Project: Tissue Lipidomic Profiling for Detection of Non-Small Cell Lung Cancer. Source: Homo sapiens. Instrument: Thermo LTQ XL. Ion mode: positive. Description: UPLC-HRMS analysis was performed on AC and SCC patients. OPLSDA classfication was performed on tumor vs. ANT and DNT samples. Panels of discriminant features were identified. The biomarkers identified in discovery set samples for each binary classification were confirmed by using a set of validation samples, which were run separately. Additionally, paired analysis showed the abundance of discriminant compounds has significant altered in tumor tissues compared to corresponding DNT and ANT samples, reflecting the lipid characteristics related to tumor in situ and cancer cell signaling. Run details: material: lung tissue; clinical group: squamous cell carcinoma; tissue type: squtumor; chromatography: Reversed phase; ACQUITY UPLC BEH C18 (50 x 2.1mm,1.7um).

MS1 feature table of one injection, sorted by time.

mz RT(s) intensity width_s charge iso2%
336.3258 142 4.0e6 11 1 -
950.6348 142 1.6e6 12 1 22
413.2662 142 7.7e5 24 - -
830.5527 142 5.6e5 38 1 -
552.3095 142 5.1e5 15 - -
846.5484 143 2.9e6 13 1 18
149.0233 143 1.6e6 125 - -
460.3452 143 9.4e5 11 - -
279.2317 143 6.7e5 157 - -
456.4394 144 5.1e6 11 1 5
401.3414 144 3.4e6 9 1 -
593.4419 144 1.7e6 11 2 -
312.3261 144 1.5e6 12 1 -
486.3610 144 1.4e6 11 1 -
615.9567 144 1.2e6 9 2 -
788.5426 144 6.8e5 26 1 -
324.3260 144 6.2e5 20 - -
191.0702 144 5.5e5 47 - -
560.4669 145 7.9e5 12 1 -
300.2718 145 5.8e5 12 - -
522.2040 146 5.4e5 11 - -
872.5640 147 1.0e6 19 - -
798.5633 147 6.6e5 13 1 -
571.4289 149 1.7e6 12 2 -
549.4146 149 1.6e6 12 2 -
596.4154 149 9.7e5 9 1 -
562.3870 149 7.8e5 12 1 -
371.3155 149 7.5e5 11 - -
815.5620 149 6.9e5 20 1 -
445.1200 149 5.1e5 9 - -
370.3314 150 7.8e5 12 - -
536.4072 152 1.9e6 13 1 -
527.4027 152 1.4e6 11 2 -
814.5586 152 1.2e6 20 - -
562.4226 152 8.9e5 12 1 -
1036.7723 152 5.6e5 8 1 -
619.4810 152 5.0e5 11 - -
630.4492 153 8.2e5 17 1 -
368.4249 155 8.0e6 15 1 4
490.4253 155 2.3e6 21 1 -
